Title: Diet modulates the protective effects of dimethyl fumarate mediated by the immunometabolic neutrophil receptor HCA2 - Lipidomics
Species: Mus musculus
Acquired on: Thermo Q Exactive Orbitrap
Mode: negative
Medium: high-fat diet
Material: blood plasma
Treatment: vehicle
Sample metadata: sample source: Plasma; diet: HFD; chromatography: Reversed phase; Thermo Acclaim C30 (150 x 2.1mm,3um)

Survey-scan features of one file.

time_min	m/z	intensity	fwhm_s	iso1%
4.29	494.3282	8.6e4	8	-
4.29	649.2042	7.1e4	10	43
4.29	492.3463	7.1e4	15	29
4.29	673.2282	5.8e4	7	31
4.29	552.3683	5.7e4	10	41
4.29	875.5333	5.1e4	8	-
4.29	299.2594	3.9e4	10	-
4.29	1181.6803	3.4e4	11	68
4.32	589.4483	2.0e5	20	39
4.32	859.5387	2.0e5	8	69
4.32	445.3328	1.7e5	24	30
4.32	329.2491	1.5e5	8	24
4.32	611.4317	5.9e4	13	44
4.34	522.3222	1.5e5	9	26
4.34	873.5185	5.2e4	11	59
4.37	481.3002	3.9e5	9	29
4.37	537.4172	3.8e5	11	33
4.37	650.3671	2.5e5	11	33
4.37	718.3549	1.7e5	11	32
4.37	786.3426	1.2e5	13	38
4.37	922.3181	6.5e4	22	-
4.37	622.3721	4.8e4	11	36
4.37	626.4056	3.4e4	11	-
4.40	464.3155	7.4e5	10	27
4.40	494.3628	5.0e5	11	28
4.40	554.3841	4.1e5	11	31
4.40	467.3751	4.0e5	11	32
4.40	463.2900	2.8e5	9	31
4.40	489.3575	1.6e5	13	32
4.40	981.1327	1.6e5	8	54
4.40	559.3993	1.3e5	9	34
4.40	297.2803	1.2e5	11	23
4.40	854.3296	8.3e4	18	39
4.40	998.1223	5.8e4	10	63
4.40	485.0699	5.7e4	8	-
4.40	433.3334	5.2e4	23	30
4.40	532.3030	4.7e4	10	36
4.40	1058.2932	4.6e4	18	40
4.40	971.1041	4.3e4	10	64
4.40	690.3601	3.9e4	10	-
